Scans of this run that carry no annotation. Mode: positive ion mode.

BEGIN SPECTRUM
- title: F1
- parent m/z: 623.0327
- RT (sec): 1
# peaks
(124.0192 | 11);
(125.9914 | 11);
(156.0774 | 9);
(188.0091 | 8);
(247.9362 | 22);
(248.9792 | 13);
(266.9247 | 11);
(287.9506 | 9);
(288.9363 | 11);
(289.9473 | 15);
(290.9257 | 8);
(291.9525 | 10);
(308.6674 | 9);
(309.9508 | 13);
(331.9554 | 23);
(342.9724 | 9);
(350.9442 | 9);
(354.9494 | 8);
(393.9696 | 27);
(394.9767 | 9);
(395.9633 | 16);
(396.9539 | 8);
(413.9763 | 13);
(415.9735 | 19);
(455.9877 | 15);
(457.9841 | 18);
(475.9947 | 10);
(476.0519 | 9);
(477.9913 | 36);
(489.1435 | 8);
(540.0076 | 100);
(541.0132 | 17);
(558.0215 | 55);
(559.0217 | 13);
(616.2167 | 9);
(623.0333 | 91)
END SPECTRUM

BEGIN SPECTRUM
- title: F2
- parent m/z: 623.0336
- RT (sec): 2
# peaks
(123.9936 | 7);
(125.9950 | 7);
(185.9536 | 5);
(201.9946 | 7);
(213.1544 | 7);
(247.9364 | 7);
(248.9867 | 6);
(269.9361 | 8);
(287.9423 | 7);
(288.9361 | 6);
(289.9455 | 8);
(290.9246 | 7);
(331.9512 | 13);
(351.9635 | 7);
(353.9618 | 7);
(354.9403 | 5);
(371.9604 | 7);
(393.9741 | 26);
(395.9633 | 5);
(413.9766 | 11);
(415.9792 | 16);
(418.9507 | 7);
(451.9512 | 7);
(455.9856 | 25);
(457.9793 | 9);
(464.2639 | 7);
(475.9994 | 19);
(477.0024 | 9);
(477.9902 | 31);
(478.9814 | 8);
(494.0182 | 7);
(540.0061 | 89);
(541.0109 | 11);
(558.0179 | 27);
(602.0247 | 11);
(623.0338 | 100)
END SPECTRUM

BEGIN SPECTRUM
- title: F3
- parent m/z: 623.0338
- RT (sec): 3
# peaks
(110.9815 | 6);
(115.0366 | 6);
(190.9811 | 6);
(204.9807 | 6);
(248.0054 | 6);
(251.9624 | 6);
(269.9421 | 10);
(286.9870 | 6);
(329.9549 | 16);
(331.9553 | 13);
(333.9552 | 6);
(351.9686 | 6);
(352.9565 | 10);
(353.9609 | 7);
(373.9642 | 8);
(374.0049 | 6);
(391.9752 | 6);
(393.9749 | 12);
(413.9753 | 8);
(414.9825 | 10);
(415.9708 | 9);
(455.9928 | 21);
(475.9989 | 19);
(477.9367 | 6);
(477.9920 | 42);
(478.0506 | 8);
(478.1019 | 6);
(478.9844 | 6);
(494.0033 | 7);
(540.0090 | 69);
(541.0089 | 13);
(542.0208 | 8);
(558.0133 | 25);
(559.0083 | 7);
(602.0265 | 7);
(623.0364 | 100)
END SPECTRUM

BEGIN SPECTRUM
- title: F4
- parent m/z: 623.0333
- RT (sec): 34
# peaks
(103.0048 | 10);
(125.0086 | 7);
(125.9936 | 14);
(145.0183 | 8);
(204.9737 | 11);
(208.9785 | 8);
(232.9304 | 9);
(248.9810 | 13);
(267.9424 | 15);
(269.9350 | 12);
(288.9291 | 7);
(290.0120 | 7);
(290.9315 | 9);
(291.9380 | 10);
(329.9656 | 11);
(330.9280 | 7);
(331.9599 | 17);
(332.9547 | 10);
(332.9924 | 8);
(351.9538 | 22);
(353.9520 | 10);
(371.9751 | 10);
(393.9764 | 21);
(394.9717 | 8);
(413.9807 | 17);
(415.9767 | 34);
(416.9545 | 12);
(455.9918 | 24);
(475.9948 | 33);
(477.9949 | 37);
(540.0095 | 95);
(541.0048 | 13);
(558.0208 | 29);
(559.0176 | 16);
(620.7899 | 7);
(623.0338 | 100)
END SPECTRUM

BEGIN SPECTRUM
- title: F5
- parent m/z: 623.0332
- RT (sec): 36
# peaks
(81.0456 | 6);
(114.8958 | 6);
(157.1074 | 6);
(168.9767 | 6);
(270.9911 | 6);
(274.9326 | 6);
(288.9974 | 6);
(289.9469 | 9);
(291.9393 | 15);
(306.9413 | 6);
(311.9549 | 8);
(331.9521 | 7);
(333.9461 | 7);
(340.3932 | 6);
(351.9665 | 7);
(371.9683 | 6);
(373.9709 | 15);
(393.9716 | 22);
(413.9787 | 19);
(414.9580 | 11);
(415.9716 | 20);
(455.9902 | 21);
(457.9799 | 15);
(475.9920 | 25);
(476.8246 | 6);
(477.9907 | 36);
(478.9750 | 6);
(540.0063 | 80);
(541.0154 | 11);
(541.0763 | 6);
(545.7585 | 6);
(547.0038 | 6);
(558.0187 | 25);
(599.8266 | 6);
(621.4529 | 6);
(623.0320 | 100)
END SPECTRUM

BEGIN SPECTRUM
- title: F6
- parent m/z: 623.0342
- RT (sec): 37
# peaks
(62.9192 | 7);
(125.9939 | 6);
(186.9670 | 8);
(188.0692 | 9);
(207.9846 | 7);
(244.0766 | 7);
(246.9296 | 7);
(248.9233 | 11);
(268.9203 | 6);
(270.1151 | 7);
(287.9461 | 9);
(289.9423 | 8);
(291.9409 | 10);
(292.0297 | 8);
(292.9680 | 7);
(309.9523 | 14);
(331.9569 | 12);
(333.9511 | 7);
(351.9614 | 12);
(354.9461 | 7);
(355.0077 | 7);
(373.9686 | 8);
(374.0316 | 7);
(391.9723 | 7);
(393.9741 | 25);
(395.9601 | 8);
(413.9716 | 14);
(455.9886 | 24);
(457.9919 | 7);
(476.0009 | 38);
(477.9928 | 24);
(540.0075 | 76);
(541.0114 | 8);
(558.0196 | 38);
(621.5282 | 7);
(623.0331 | 100)
END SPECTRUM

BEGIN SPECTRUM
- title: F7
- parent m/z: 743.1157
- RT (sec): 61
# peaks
(105.0666 | 11);
(122.0979 | 8);
(141.9039 | 7);
(184.0775 | 8);
(242.1019 | 8);
(267.0945 | 8);
(283.0331 | 9);
(312.0359 | 9);
(317.0809 | 12);
(318.1260 | 8);
(324.9877 | 12);
(413.1843 | 11);
(416.9344 | 8);
(420.0290 | 11);
(422.1215 | 9);
(425.0385 | 7);
(426.9340 | 8);
(431.7820 | 10);
(487.9786 | 7);
(492.0136 | 13);
(503.4865 | 9);
(525.1285 | 8);
(556.0593 | 7);
(557.1332 | 7);
(563.1316 | 8);
(581.9905 | 8);
(596.0535 | 8);
(621.7253 | 8);
(622.0283 | 100);
(623.0305 | 20);
(634.0733 | 9);
(649.7917 | 8);
(674.3831 | 8);
(688.8676 | 8);
(691.8499 | 8);
(705.3262 | 8)
END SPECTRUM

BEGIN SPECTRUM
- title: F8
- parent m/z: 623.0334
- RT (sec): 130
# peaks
(127.9912 | 9);
(185.9490 | 7);
(186.9651 | 7);
(206.9773 | 9);
(226.9724 | 7);
(243.9432 | 12);
(245.9396 | 8);
(249.0553 | 12);
(265.9452 | 11);
(280.8242 | 7);
(292.9365 | 8);
(309.9463 | 9);
(329.1876 | 8);
(329.9563 | 9);
(331.9572 | 8);
(333.9594 | 8);
(351.9623 | 10);
(353.9688 | 7);
(373.9615 | 9);
(393.9713 | 14);
(394.9677 | 7);
(413.9783 | 10);
(415.9702 | 9);
(416.9537 | 14);
(446.0589 | 8);
(455.9875 | 19);
(457.9845 | 11);
(475.9912 | 10);
(477.9918 | 32);
(478.9749 | 8);
(479.0034 | 9);
(540.0093 | 71);
(558.0131 | 26);
(573.6254 | 7);
(620.6568 | 8);
(623.0313 | 100)
END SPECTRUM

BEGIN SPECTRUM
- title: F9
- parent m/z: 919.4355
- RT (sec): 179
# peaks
(242.1425 | 38);
(244.1418 | 33);
(259.1694 | 37);
(295.1190 | 41);
(297.0995 | 34);
(345.1887 | 35);
(373.1864 | 31);
(391.1974 | 37);
(406.0801 | 37);
(420.1561 | 31);
(434.9610 | 38);
(444.2105 | 100);
(459.2151 | 36);
(476.2452 | 35);
(529.3058 | 31);
(532.2277 | 35);
(547.1340 | 31);
(557.2955 | 55);
(558.3126 | 73);
(559.2477 | 37);
(575.6550 | 31);
(577.2386 | 53);
(635.0660 | 40);
(676.3060 | 30);
(681.3038 | 31);
(685.3464 | 47);
(688.3838 | 32);
(693.1590 | 35);
(744.7887 | 31);
(768.8497 | 31);
(787.3138 | 33);
(796.3756 | 39);
(797.7786 | 35);
(819.3934 | 30);
(880.3060 | 34);
(891.4349 | 33)
END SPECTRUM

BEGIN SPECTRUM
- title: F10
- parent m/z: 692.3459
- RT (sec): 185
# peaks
(159.0819 | 25);
(173.1312 | 23);
(187.1115 | 26);
(189.0882 | 23);
(215.1014 | 100);
(217.0759 | 18);
(219.1346 | 27);
(228.1014 | 32);
(256.0959 | 24);
(260.1247 | 20);
(274.1038 | 21);
(311.1386 | 28);
(316.1578 | 22);
(320.1754 | 22);
(329.1477 | 37);
(331.1313 | 18);
(356.1585 | 20);
(357.1407 | 45);
(359.1898 | 21);
(361.1905 | 17);
(373.1803 | 33);
(375.1503 | 35);
(377.2036 | 20);
(428.2144 | 21);
(438.2036 | 20);
(445.2343 | 21);
(456.2104 | 41);
(460.2443 | 28);
(474.2231 | 19);
(478.2544 | 30);
(533.2692 | 18);
(543.2400 | 38);
(575.2695 | 34);
(656.3155 | 32);
(674.3373 | 20);
(692.3364 | 54)
END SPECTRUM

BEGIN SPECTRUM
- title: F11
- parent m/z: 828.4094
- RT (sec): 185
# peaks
(114.9235 | 7);
(127.0371 | 8);
(147.0757 | 8);
(241.0841 | 8);
(242.1509 | 31);
(247.1046 | 8);
(248.1086 | 6);
(255.7661 | 8);
(328.1603 | 7);
(336.1522 | 7);
(341.1440 | 8);
(341.2198 | 17);
(343.1641 | 8);
(360.2065 | 7);
(371.1960 | 8);
(374.1216 | 8);
(374.1547 | 7);
(391.1374 | 7);
(394.1596 | 7);
(439.2874 | 7);
(488.2003 | 100);
(489.1989 | 28);
(490.1924 | 13);
(524.1415 | 7);
(552.1906 | 7);
(558.6790 | 10);
(587.2652 | 19);
(588.1740 | 8);
(589.3230 | 7);
(595.2832 | 9);
(610.9437 | 9);
(639.2256 | 7);
(681.3560 | 7);
(681.4439 | 8);
(774.4157 | 9);
(828.4023 | 12)
END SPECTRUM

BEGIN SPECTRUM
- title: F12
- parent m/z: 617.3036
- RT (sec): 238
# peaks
(84.0472 | 96);
(117.0623 | 70);
(120.0819 | 64);
(129.1023 | 59);
(130.0708 | 59);
(136.0598 | 63);
(146.0952 | 96);
(156.1049 | 70);
(157.1000 | 65);
(157.1349 | 75);
(169.1371 | 100);
(177.9960 | 68);
(184.0698 | 65);
(201.1246 | 80);
(213.1662 | 79);
(298.1799 | 64);
(310.2203 | 80);
(350.1853 | 77);
(364.1827 | 79);
(367.2352 | 67);
(373.0329 | 62);
(376.1849 | 73);
(385.0258 | 65);
(403.1414 | 63);
(415.2364 | 98);
(425.1625 | 60);
(472.1570 | 73);
(481.2146 | 65);
(486.2249 | 60);
(506.9068 | 63);
(508.2640 | 62);
(526.9945 | 65);
(528.3461 | 67);
(547.6830 | 79);
(571.3327 | 67);
(602.3465 | 86)
END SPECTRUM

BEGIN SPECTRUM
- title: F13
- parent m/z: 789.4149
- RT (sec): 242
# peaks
(75.9129 | 11);
(86.0970 | 27);
(120.0804 | 18);
(141.1025 | 25);
(159.0946 | 12);
(169.0971 | 66);
(169.1293 | 12);
(189.1175 | 14);
(286.1416 | 15);
(292.1284 | 16);
(316.1641 | 21);
(357.1819 | 13);
(358.1860 | 12);
(360.1577 | 24);
(384.1999 | 13);
(387.2030 | 14);
(399.2245 | 27);
(425.1993 | 12);
(431.1899 | 29);
(433.2047 | 25);
(459.2219 | 15);
(474.2579 | 13);
(488.2155 | 28);
(502.2710 | 15);
(530.2659 | 14);
(573.3041 | 37);
(574.3068 | 25);
(583.2858 | 16);
(601.2989 | 56);
(601.3698 | 15);
(602.3005 | 18);
(643.3446 | 15);
(714.3768 | 16);
(715.3801 | 21);
(718.3817 | 13);
(789.4141 | 100)
END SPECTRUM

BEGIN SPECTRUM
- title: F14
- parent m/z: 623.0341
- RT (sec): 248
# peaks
(86.0951 | 10);
(89.0641 | 11);
(157.0974 | 10);
(237.1299 | 11);
(273.0569 | 9);
(274.9720 | 10);
(282.9132 | 10);
(290.9289 | 15);
(325.3289 | 9);
(331.9567 | 23);
(353.9564 | 11);
(371.3531 | 9);
(372.9699 | 10);
(373.9677 | 13);
(393.9699 | 27);
(395.9652 | 26);
(407.0261 | 11);
(413.1043 | 9);
(413.9744 | 22);
(414.9708 | 13);
(415.9787 | 27);
(433.9930 | 10);
(455.9924 | 21);
(475.9920 | 20);
(477.9887 | 47);
(479.0016 | 12);
(493.9981 | 13);
(498.9882 | 9);
(500.0144 | 9);
(519.9914 | 9);
(540.0080 | 100);
(541.0044 | 24);
(558.0217 | 22);
(586.7009 | 9);
(602.0123 | 10);
(623.0315 | 93)
END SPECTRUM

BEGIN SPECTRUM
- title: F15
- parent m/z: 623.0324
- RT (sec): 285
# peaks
(193.0247 | 9);
(198.1147 | 9);
(202.0851 | 8);
(243.9369 | 9);
(251.7824 | 10);
(252.9350 | 9);
(291.9430 | 9);
(293.7921 | 9);
(296.8734 | 9);
(296.9522 | 11);
(298.6777 | 10);
(331.9559 | 12);
(334.9324 | 19);
(342.1375 | 8);
(351.9593 | 21);
(353.9586 | 17);
(358.9626 | 8);
(393.9726 | 21);
(413.9739 | 14);
(415.0297 | 9);
(415.9836 | 21);
(435.9828 | 12);
(455.9914 | 15);
(456.9843 | 9);
(458.9852 | 9);
(475.9933 | 19);
(477.9929 | 36);
(478.9944 | 15);
(503.4563 | 9);
(524.6149 | 9);
(540.0098 | 100);
(541.0086 | 13);
(546.3020 | 10);
(558.0139 | 65);
(573.7250 | 8);
(623.0350 | 73)
END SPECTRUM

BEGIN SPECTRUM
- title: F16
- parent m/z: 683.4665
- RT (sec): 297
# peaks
(130.0525 | 7);
(151.0157 | 8);
(164.9262 | 5);
(195.0987 | 8);
(195.1515 | 6);
(196.1079 | 6);
(229.1474 | 7);
(231.1075 | 6);
(267.0559 | 7);
(300.8975 | 7);
(305.1050 | 6);
(313.2208 | 7);
(350.1846 | 6);
(352.3980 | 6);
(353.2304 | 100);
(353.2773 | 6);
(354.2310 | 14);
(355.2398 | 6);
(363.0565 | 6);
(375.2049 | 11);
(381.2473 | 6);
(388.2109 | 7);
(391.1775 | 6);
(401.2195 | 8);
(402.1996 | 6);
(428.9207 | 6);
(467.3140 | 6);
(533.1174 | 7);
(540.8976 | 7);
(553.8731 | 5);
(555.5867 | 6);
(585.4540 | 6);
(596.1028 | 6);
(622.0256 | 20);
(623.0415 | 9);
(638.9036 | 6)
END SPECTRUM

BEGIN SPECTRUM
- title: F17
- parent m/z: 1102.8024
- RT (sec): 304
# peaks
(179.0345 | 5);
(187.0838 | 4);
(319.2411 | 5);
(333.1814 | 5);
(351.2091 | 9);
(367.2163 | 6);
(393.2291 | 5);
(453.3261 | 4);
(480.9923 | 5);
(482.9387 | 5);
(484.9394 | 4);
(500.9424 | 6);
(501.9590 | 5);
(536.3358 | 4);
(539.9152 | 7);
(540.9152 | 12);
(541.9202 | 6);
(542.8464 | 5);
(542.9117 | 43);
(543.9174 | 14);
(560.4568 | 6);
(560.8941 | 36);
(561.9006 | 22);
(562.8954 | 100);
(563.1094 | 4);
(563.8981 | 35);
(564.7900 | 5);
(564.8956 | 28);
(565.1857 | 6);
(565.9053 | 20);
(566.8774 | 6);
(582.8987 | 6);
(878.7561 | 6);
(916.7415 | 5);
(985.3028 | 6);
(1100.1324 | 5)
END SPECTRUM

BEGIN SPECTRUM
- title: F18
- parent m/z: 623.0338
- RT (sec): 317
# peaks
(89.9856 | 9);
(184.9715 | 11);
(206.9770 | 10);
(207.9796 | 9);
(246.9314 | 9);
(266.9246 | 14);
(269.9397 | 22);
(270.9849 | 10);
(274.9323 | 10);
(287.9525 | 25);
(289.9427 | 13);
(290.9315 | 9);
(310.7629 | 9);
(311.9520 | 10);
(329.9538 | 17);
(331.9530 | 18);
(393.9702 | 14);
(410.9776 | 9);
(413.9793 | 33);
(415.9762 | 15);
(455.9889 | 26);
(457.9855 | 17);
(458.0314 | 9);
(458.9636 | 10);
(475.9946 | 31);
(477.9930 | 31);
(478.9754 | 12);
(488.9590 | 9);
(492.0407 | 9);
(496.0035 | 11);
(540.0087 | 99);
(541.0075 | 18);
(558.0192 | 43);
(559.0198 | 9);
(620.8244 | 10);
(623.0338 | 100)
END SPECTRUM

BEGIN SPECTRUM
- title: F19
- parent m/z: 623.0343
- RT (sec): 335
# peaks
(89.0265 | 7);
(123.9971 | 11);
(125.9906 | 9);
(127.9888 | 7);
(143.1096 | 7);
(146.0014 | 7);
(168.0055 | 9);
(190.9754 | 7);
(248.9265 | 7);
(248.9861 | 10);
(268.9370 | 8);
(304.1129 | 7);
(331.9550 | 15);
(334.9614 | 7);
(339.3340 | 7);
(351.9561 | 11);
(353.9587 | 7);
(376.0334 | 7);
(393.9763 | 17);
(395.9661 | 10);
(413.9768 | 16);
(415.9736 | 18);
(455.9831 | 16);
(457.9818 | 10);
(475.9942 | 17);
(476.9951 | 9);
(477.9906 | 32);
(532.2184 | 7);
(538.0197 | 11);
(540.0049 | 100);
(540.0731 | 8);
(541.0054 | 29);
(558.0131 | 9);
(559.0114 | 9);
(621.4156 | 37);
(623.0335 | 71)
END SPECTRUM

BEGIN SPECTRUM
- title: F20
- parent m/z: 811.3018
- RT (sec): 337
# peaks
(123.0405 | 5);
(131.0041 | 4);
(146.9831 | 5);
(151.0084 | 7);
(184.0751 | 6);
(187.0564 | 6);
(208.0112 | 6);
(243.8468 | 5);
(353.8138 | 8);
(364.9643 | 5);
(381.8143 | 6);
(383.8991 | 5);
(387.0526 | 5);
(409.1629 | 11);
(410.1646 | 6);
(422.2202 | 5);
(423.0989 | 5);
(425.1377 | 100);
(425.2236 | 5);
(426.1392 | 46);
(427.1423 | 13);
(428.1375 | 5);
(431.2624 | 5);
(445.2318 | 7);
(446.9951 | 8);
(498.7507 | 6);
(538.9763 | 6);
(540.9487 | 7);
(554.1025 | 6);
(581.3299 | 6);
(683.9627 | 6);
(708.0012 | 6);
(717.2238 | 7);
(777.2337 | 5);
(778.9970 | 6);
(789.0212 | 9)
END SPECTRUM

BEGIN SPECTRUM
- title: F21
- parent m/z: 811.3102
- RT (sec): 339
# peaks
(115.1025 | 7);
(125.0951 | 8);
(204.0876 | 8);
(239.1603 | 9);
(246.9980 | 10);
(282.1811 | 7);
(309.8908 | 8);
(343.0974 | 12);
(375.1662 | 8);
(395.3400 | 7);
(396.3604 | 7);
(405.8553 | 7);
(409.1792 | 14);
(410.1769 | 7);
(411.1829 | 10);
(415.1061 | 10);
(416.2855 | 8);
(421.1748 | 9);
(425.1383 | 100);
(425.2274 | 13);
(426.1429 | 31);
(427.1407 | 19);
(427.3287 | 9);
(427.4438 | 7);
(430.8452 | 7);
(451.1862 | 7);
(509.8989 | 10);
(583.9636 | 8);
(602.9701 | 7);
(608.7192 | 7);
(681.3497 | 9);
(681.9932 | 10);
(683.1150 | 7);
(699.0320 | 7);
(721.0079 | 7);
(789.0373 | 8)
END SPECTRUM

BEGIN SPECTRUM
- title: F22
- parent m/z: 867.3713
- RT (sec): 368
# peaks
(151.0085 | 8);
(175.2194 | 5);
(179.2285 | 4);
(264.1404 | 6);
(269.1260 | 6);
(294.8594 | 7);
(336.2177 | 7);
(352.9768 | 4);
(421.4241 | 4);
(437.1951 | 7);
(438.2024 | 4);
(452.9110 | 4);
(453.1665 | 100);
(453.2502 | 4);
(454.1700 | 28);
(454.2488 | 6);
(455.1684 | 17);
(455.2153 | 5);
(455.2620 | 4);
(456.5013 | 4);
(471.1077 | 6);
(491.0228 | 4);
(502.1011 | 4);
(535.9026 | 4);
(546.6179 | 5);
(569.0919 | 6);
(605.5262 | 4);
(606.5555 | 5);
(607.1611 | 5);
(612.3987 | 5);
(647.3729 | 4);
(673.0323 | 4);
(690.9468 | 5);
(735.0610 | 4);
(811.2651 | 5);
(812.8342 | 6)
END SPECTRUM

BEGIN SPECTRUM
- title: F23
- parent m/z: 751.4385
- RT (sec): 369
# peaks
(83.0876 | 5);
(107.0895 | 6);
(124.0856 | 6);
(128.0787 | 6);
(132.0094 | 5);
(184.0679 | 5);
(185.0769 | 6);
(191.1264 | 5);
(281.1170 | 5);
(293.7373 | 17);
(313.1398 | 6);
(317.2052 | 6);
(335.2271 | 4);
(337.2408 | 9);
(339.1837 | 4);
(365.1996 | 5);
(366.1499 | 5);
(369.1877 | 5);
(382.1871 | 5);
(409.1540 | 4);
(437.1942 | 100);
(437.2618 | 17);
(437.4059 | 5);
(438.1972 | 23);
(439.0413 | 7);
(439.2051 | 6);
(440.1958 | 5);
(542.0493 | 4);
(566.0607 | 5);
(586.2238 | 5);
(588.2710 | 4);
(598.1963 | 5);
(605.5797 | 4);
(607.5674 | 5);
(693.5248 | 4);
(748.5360 | 4)
END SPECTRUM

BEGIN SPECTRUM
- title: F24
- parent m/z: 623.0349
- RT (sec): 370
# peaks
(145.9340 | 8);
(146.0061 | 9);
(147.9582 | 10);
(155.0336 | 9);
(168.0011 | 9);
(212.9163 | 9);
(213.1136 | 10);
(233.9993 | 9);
(240.1775 | 13);
(250.9815 | 9);
(256.8382 | 9);
(289.9414 | 8);
(290.9213 | 14);
(308.9397 | 16);
(316.9360 | 9);
(332.9319 | 8);
(336.9540 | 8);
(340.1727 | 8);
(340.3304 | 9);
(353.0324 | 9);
(353.9630 | 8);
(369.3167 | 9);
(393.9766 | 13);
(413.9805 | 12);
(431.1628 | 9);
(431.3651 | 10);
(433.9724 | 9);
(437.1974 | 11);
(455.9840 | 9);
(475.9891 | 9);
(477.9869 | 19);
(540.0068 | 58);
(541.0063 | 9);
(547.0449 | 9);
(558.0240 | 37);
(623.0353 | 100)
END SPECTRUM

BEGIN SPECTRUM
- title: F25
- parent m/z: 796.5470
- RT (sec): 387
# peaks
(98.0562 | 10);
(143.0833 | 10);
(184.0804 | 10);
(195.0043 | 11);
(234.1849 | 8);
(247.1325 | 9);
(261.1635 | 8);
(264.2695 | 9);
(273.0304 | 8);
(304.8897 | 10);
(335.2195 | 10);
(339.0263 | 9);
(358.8079 | 12);
(363.1436 | 12);
(399.1357 | 9);
(437.2017 | 8);
(448.3366 | 12);
(482.2873 | 8);
(484.2494 | 8);
(505.3175 | 8);
(516.1439 | 8);
(529.0768 | 8);
(595.6853 | 8);
(607.5527 | 12);
(611.2478 | 10);
(614.5992 | 9);
(679.2864 | 9);
(682.3361 | 10);
(685.0025 | 8);
(735.9824 | 9);
(746.3567 | 9);
(758.4450 | 8);
(761.3273 | 14);
(763.4020 | 11);
(778.2534 | 9);
(796.5454 | 100)
END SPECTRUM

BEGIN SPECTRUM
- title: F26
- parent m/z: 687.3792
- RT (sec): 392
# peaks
(95.0850 | 10);
(99.0824 | 10);
(122.9963 | 12);
(164.9235 | 11);
(236.1266 | 12);
(265.0422 | 11);
(279.0974 | 12);
(306.1682 | 10);
(316.7626 | 12);
(317.1403 | 14);
(318.1368 | 11);
(323.1559 | 13);
(335.1560 | 66);
(349.0213 | 12);
(353.1664 | 35);
(354.1688 | 11);
(355.1721 | 11);
(371.1599 | 14);
(374.0965 | 11);
(405.2548 | 12);
(408.1452 | 13);
(409.1297 | 11);
(409.1923 | 100);
(410.1986 | 34);
(411.2003 | 17);
(413.2679 | 17);
(434.2476 | 11);
(438.5164 | 13);
(450.2113 | 11);
(482.2958 | 11);
(523.4357 | 11);
(596.3376 | 14);
(599.2806 | 10);
(605.2958 | 11);
(655.3779 | 15);
(665.3953 | 11)
END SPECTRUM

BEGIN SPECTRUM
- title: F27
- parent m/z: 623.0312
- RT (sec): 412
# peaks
(54.9559 | 12);
(113.0749 | 12);
(116.0729 | 11);
(120.0579 | 12);
(158.1381 | 11);
(164.0824 | 13);
(184.0724 | 13);
(191.9617 | 11);
(206.9690 | 11);
(283.0168 | 13);
(287.9453 | 23);
(291.9412 | 12);
(294.2522 | 12);
(295.2230 | 13);
(302.3027 | 12);
(305.3032 | 11);
(331.9514 | 16);
(332.9417 | 12);
(333.3081 | 13);
(351.9632 | 19);
(369.3061 | 15);
(393.9720 | 42);
(395.9623 | 19);
(415.9708 | 17);
(442.8526 | 12);
(447.7521 | 13);
(455.9862 | 13);
(475.9961 | 30);
(477.9886 | 35);
(478.0320 | 17);
(484.6718 | 11);
(495.3757 | 11);
(540.0064 | 98);
(558.0219 | 34);
(620.3723 | 17);
(623.0341 | 100)
END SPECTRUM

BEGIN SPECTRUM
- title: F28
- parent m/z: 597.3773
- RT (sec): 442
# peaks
(89.0601 | 3);
(95.0869 | 3);
(100.0443 | 4);
(144.0096 | 3);
(183.0594 | 3);
(183.1186 | 3);
(184.0731 | 3);
(199.1032 | 3);
(203.1486 | 4);
(205.0855 | 3);
(209.1880 | 3);
(237.1233 | 3);
(281.1377 | 3);
(297.2394 | 5);
(298.2444 | 3);
(299.1067 | 3);
(301.1406 | 22);
(302.1451 | 3);
(315.1837 | 3);
(317.2130 | 5);
(318.1225 | 3);
(318.9988 | 4);
(319.2256 | 100);
(319.2714 | 3);
(319.2854 | 3);
(320.2281 | 19);
(321.2415 | 8);
(330.1071 | 3);
(332.2197 | 3);
(341.1521 | 3);
(360.3001 | 3);
(392.2550 | 3);
(505.3080 | 3);
(595.3854 | 13);
(595.4261 | 4);
(595.4866 | 3)
END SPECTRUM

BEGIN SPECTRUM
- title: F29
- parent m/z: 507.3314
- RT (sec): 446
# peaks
(95.0463 | 8);
(110.0619 | 9);
(113.0580 | 6);
(123.1199 | 6);
(145.0638 | 7);
(150.1401 | 8);
(153.1485 | 8);
(154.9917 | 9);
(188.9644 | 10);
(189.0764 | 8);
(201.1310 | 7);
(220.1294 | 9);
(231.1288 | 7);
(237.0839 | 8);
(241.1444 | 7);
(263.1624 | 7);
(266.0824 | 9);
(281.2572 | 8);
(286.1892 | 6);
(292.1554 | 6);
(311.2924 | 7);
(322.2098 | 6);
(334.3432 | 8);
(340.0228 | 8);
(349.1108 | 7);
(374.2123 | 8);
(381.3134 | 7);
(390.3014 | 7);
(404.7832 | 9);
(421.2160 | 8);
(431.3161 | 7);
(443.2526 | 7);
(461.2715 | 9);
(469.3059 | 7);
(491.1374 | 7);
(507.3294 | 100)
END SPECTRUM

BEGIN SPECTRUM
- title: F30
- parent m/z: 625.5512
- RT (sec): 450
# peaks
(99.0726 | 8);
(114.0811 | 11);
(115.0879 | 36);
(135.1199 | 9);
(145.1044 | 7);
(180.9731 | 8);
(225.1717 | 9);
(237.2252 | 8);
(250.2233 | 8);
(252.2998 | 8);
(282.2780 | 9);
(298.1418 | 10);
(310.0169 | 8);
(310.3075 | 7);
(316.1899 | 8);
(319.2263 | 11);
(331.1140 | 9);
(331.2304 | 11);
(332.9705 | 11);
(334.9575 | 8);
(344.3358 | 9);
(351.3018 | 31);
(352.2877 | 27);
(355.2846 | 8);
(369.3163 | 17);
(370.3093 | 12);
(411.1629 | 8);
(412.1591 | 9);
(413.9780 | 8);
(414.2683 | 9);
(414.9767 | 8);
(477.9882 | 8);
(540.0063 | 18);
(622.0320 | 100);
(623.0316 | 36);
(625.5516 | 23)
END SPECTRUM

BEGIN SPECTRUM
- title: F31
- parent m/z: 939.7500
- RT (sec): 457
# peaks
(132.1417 | 4);
(184.0693 | 4);
(204.0903 | 4);
(253.0704 | 5);
(323.2602 | 5);
(338.9856 | 5);
(339.2235 | 4);
(341.2050 | 10);
(342.2489 | 5);
(343.1474 | 4);
(345.2414 | 18);
(357.2347 | 15);
(358.2468 | 4);
(358.7848 | 4);
(373.6772 | 5);
(375.2376 | 6);
(376.2474 | 4);
(461.3166 | 4);
(500.1511 | 4);
(504.2494 | 4);
(512.6762 | 4);
(549.4974 | 4);
(608.3018 | 4);
(635.4604 | 7);
(637.4614 | 4);
(639.2524 | 4);
(639.4867 | 100);
(639.6147 | 5);
(640.4896 | 50);
(641.3771 | 5);
(641.4903 | 9);
(641.9713 | 4);
(642.5031 | 6);
(643.7403 | 4);
(677.6079 | 4);
(746.2037 | 4)
END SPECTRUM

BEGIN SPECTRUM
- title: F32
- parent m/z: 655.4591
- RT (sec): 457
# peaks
(115.0960 | 10);
(116.0705 | 10);
(184.0717 | 20);
(186.0163 | 9);
(187.0751 | 10);
(189.0078 | 9);
(224.2357 | 9);
(227.0575 | 9);
(228.1611 | 8);
(265.0905 | 9);
(289.1085 | 12);
(294.0845 | 9);
(297.1346 | 11);
(305.1532 | 9);
(313.1429 | 10);
(323.2603 | 16);
(336.1765 | 9);
(337.1848 | 52);
(338.1837 | 23);
(339.1927 | 17);
(351.2627 | 10);
(351.3081 | 11);
(352.2818 | 9);
(353.1735 | 9);
(353.2041 | 16);
(355.1927 | 100);
(356.1970 | 19);
(357.2023 | 9);
(358.1826 | 9);
(372.2020 | 9);
(373.2046 | 9);
(375.2058 | 10);
(470.1882 | 10);
(594.3317 | 9);
(616.4280 | 9);
(653.3586 | 9)
END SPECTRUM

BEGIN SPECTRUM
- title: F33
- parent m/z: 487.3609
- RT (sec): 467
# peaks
(87.0996 | 8);
(117.0537 | 9);
(123.1155 | 7);
(137.0610 | 6);
(141.0954 | 11);
(146.9903 | 7);
(157.0301 | 6);
(183.1001 | 10);
(186.2363 | 8);
(193.0827 | 7);
(203.1064 | 7);
(221.0831 | 6);
(233.7411 | 5);
(241.1753 | 8);
(265.0878 | 9);
(265.1849 | 6);
(273.1291 | 7);
(280.1681 | 7);
(284.2924 | 7);
(301.0769 | 6);
(301.1356 | 6);
(313.1927 | 9);
(318.1726 | 5);
(329.9163 | 6);
(330.0174 | 7);
(357.0406 | 6);
(366.2871 | 6);
(371.2534 | 5);
(373.2938 | 5);
(428.2871 | 5);
(443.0492 | 6);
(446.2852 | 6);
(457.3469 | 7);
(470.3875 | 6);
(485.3001 | 9);
(487.3636 | 100)
END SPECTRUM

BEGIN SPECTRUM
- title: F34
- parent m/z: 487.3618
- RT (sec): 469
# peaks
(105.0362 | 13);
(127.0347 | 11);
(149.0386 | 8);
(173.0604 | 6);
(184.0776 | 6);
(185.9433 | 8);
(193.0881 | 18);
(207.1033 | 9);
(209.8010 | 12);
(210.1150 | 11);
(210.9832 | 8);
(211.1305 | 9);
(214.0753 | 7);
(222.0861 | 7);
(233.1882 | 7);
(240.1297 | 12);
(246.0836 | 10);
(265.1783 | 7);
(265.9622 | 9);
(291.1300 | 6);
(307.2650 | 5);
(313.9493 | 8);
(344.2362 | 7);
(345.2807 | 5);
(357.7468 | 8);
(360.2590 | 5);
(367.1966 | 9);
(375.2009 | 10);
(376.1680 | 6);
(394.1908 | 7);
(395.1584 | 6);
(405.2509 | 8);
(413.1847 | 9);
(425.2808 | 7);
(453.3593 | 8);
(487.3614 | 100)
END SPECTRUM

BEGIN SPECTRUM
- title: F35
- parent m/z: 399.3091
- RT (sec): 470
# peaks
(82.0634 | 14);
(88.0016 | 12);
(92.0566 | 9);
(108.0544 | 11);
(115.0876 | 11);
(121.0683 | 7);
(128.0674 | 13);
(135.0806 | 8);
(148.9682 | 9);
(159.0291 | 8);
(166.0590 | 9);
(177.0952 | 8);
(184.0803 | 8);
(198.0641 | 11);
(199.1539 | 9);
(202.1103 | 9);
(217.1987 | 13);
(222.1572 | 12);
(247.2387 | 8);
(248.1021 | 10);
(252.2745 | 9);
(252.8400 | 9);
(253.1846 | 8);
(264.0110 | 12);
(264.2953 | 9);
(273.0008 | 8);
(273.1125 | 8);
(290.7638 | 8);
(298.1898 | 9);
(322.3024 | 11);
(331.2678 | 12);
(343.2192 | 8);
(352.3307 | 8);
(379.3167 | 11);
(397.2312 | 8);
(399.3086 | 100)
END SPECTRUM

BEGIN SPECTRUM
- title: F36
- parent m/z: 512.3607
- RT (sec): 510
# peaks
(109.1256 | 16);
(110.0286 | 11);
(127.0390 | 57);
(129.0097 | 12);
(136.0785 | 10);
(144.0645 | 31);
(150.0574 | 12);
(157.0851 | 14);
(166.9442 | 14);
(182.0818 | 17);
(199.1150 | 13);
(200.1290 | 74);
(233.2068 | 14);
(234.0880 | 15);
(238.1472 | 100);
(239.0563 | 10);
(239.0840 | 12);
(240.1486 | 11);
(242.2913 | 10);
(252.0855 | 11);
(256.2688 | 12);
(266.1414 | 37);
(267.1423 | 10);
(284.1507 | 22);
(294.2051 | 24);
(296.2061 | 12);
(326.1614 | 27);
(327.1719 | 12);
(340.2094 | 26);
(341.2168 | 11);
(382.2208 | 33);
(383.2198 | 11);
(397.2786 | 11);
(438.2847 | 12);
(438.3418 | 12);
(439.2853 | 18)
END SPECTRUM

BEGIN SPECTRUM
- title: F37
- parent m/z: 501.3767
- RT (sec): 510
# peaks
(121.0620 | 9);
(151.0404 | 8);
(151.0721 | 9);
(153.0946 | 7);
(165.0924 | 8);
(168.0685 | 9);
(177.0558 | 9);
(179.0718 | 7);
(184.0780 | 13);
(196.0665 | 9);
(197.0782 | 8);
(201.0918 | 7);
(203.1435 | 11);
(207.1351 | 8);
(212.1372 | 8);
(222.0568 | 7);
(223.0622 | 13);
(225.1452 | 7);
(241.0745 | 10);
(242.0809 | 7);
(252.2023 | 7);
(253.1376 | 8);
(283.2613 | 9);
(285.1916 | 8);
(297.1306 | 11);
(326.1866 | 8);
(326.2441 | 9);
(331.1996 | 8);
(361.2488 | 7);
(399.2238 | 7);
(445.3539 | 10);
(462.3475 | 10);
(465.3530 | 8);
(487.3829 | 12);
(499.2728 | 9);
(501.3785 | 100)
END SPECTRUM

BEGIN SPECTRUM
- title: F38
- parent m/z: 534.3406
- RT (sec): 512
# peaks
(95.0851 | 3);
(121.0596 | 3);
(191.0056 | 4);
(195.0099 | 4);
(204.1786 | 3);
(206.1147 | 3);
(222.1111 | 8);
(223.1153 | 3);
(224.1260 | 3);
(250.1825 | 3);
(252.1293 | 3);
(274.1418 | 3);
(278.1818 | 3);
(278.7789 | 3);
(279.1721 | 3);
(279.2338 | 3);
(280.1633 | 4);
(293.1789 | 3);
(311.2538 | 4);
(342.7148 | 3);
(367.1511 | 4);
(367.3377 | 4);
(371.9391 | 3);
(375.2165 | 4);
(404.1954 | 3);
(422.2176 | 29);
(423.2230 | 4);
(446.2221 | 3);
(464.2680 | 3);
(474.2884 | 3);
(478.2811 | 9);
(480.2945 | 3);
(487.2506 | 4);
(517.3867 | 3);
(531.2922 | 5);
(534.3423 | 100)
END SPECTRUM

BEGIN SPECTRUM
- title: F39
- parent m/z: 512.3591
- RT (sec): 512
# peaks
(84.0471 | 12);
(99.0500 | 23);
(126.0550 | 12);
(127.0430 | 35);
(143.8715 | 13);
(144.0654 | 18);
(145.0709 | 16);
(146.0591 | 12);
(166.0949 | 14);
(168.0673 | 21);
(183.1092 | 14);
(199.0137 | 13);
(200.1304 | 87);
(208.0972 | 16);
(210.0768 | 38);
(238.1443 | 100);
(239.1539 | 20);
(239.2312 | 12);
(242.1610 | 12);
(256.1849 | 18);
(266.1409 | 44);
(284.1562 | 32);
(284.1850 | 15);
(285.1537 | 22);
(294.2081 | 32);
(308.1578 | 13);
(322.2257 | 14);
(326.1595 | 31);
(327.1651 | 13);
(340.2174 | 26);
(354.2337 | 21);
(382.2246 | 21);
(396.2773 | 13);
(410.3025 | 15);
(451.3440 | 17);
(452.3429 | 13)
END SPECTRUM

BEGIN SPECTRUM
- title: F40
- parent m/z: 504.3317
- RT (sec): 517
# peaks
(105.0667 | 11);
(131.8381 | 13);
(137.0632 | 12);
(141.8377 | 12);
(150.1326 | 13);
(151.0761 | 10);
(161.0625 | 11);
(165.0858 | 13);
(176.0861 | 10);
(179.0740 | 24);
(181.0934 | 10);
(197.0819 | 29);
(199.0977 | 12);
(205.1340 | 11);
(208.1361 | 23);
(219.0570 | 10);
(223.1478 | 10);
(236.1309 | 24);
(241.1535 | 12);
(252.1198 | 11);
(273.1420 | 10);
(277.1449 | 21);
(288.2305 | 14);
(296.2945 | 11);
(311.2887 | 12);
(332.1828 | 22);
(335.1447 | 14);
(336.1360 | 11);
(351.0371 | 10);
(392.2004 | 31);
(398.3814 | 10);
(444.3161 | 17);
(450.1735 | 10);
(488.4358 | 11);
(501.3878 | 16);
(504.3275 | 100)
END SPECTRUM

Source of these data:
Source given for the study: Homo sapiens
MS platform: maXis
Preparation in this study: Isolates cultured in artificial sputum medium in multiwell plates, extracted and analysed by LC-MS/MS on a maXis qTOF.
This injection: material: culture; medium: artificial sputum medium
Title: CF Strains ASM Media
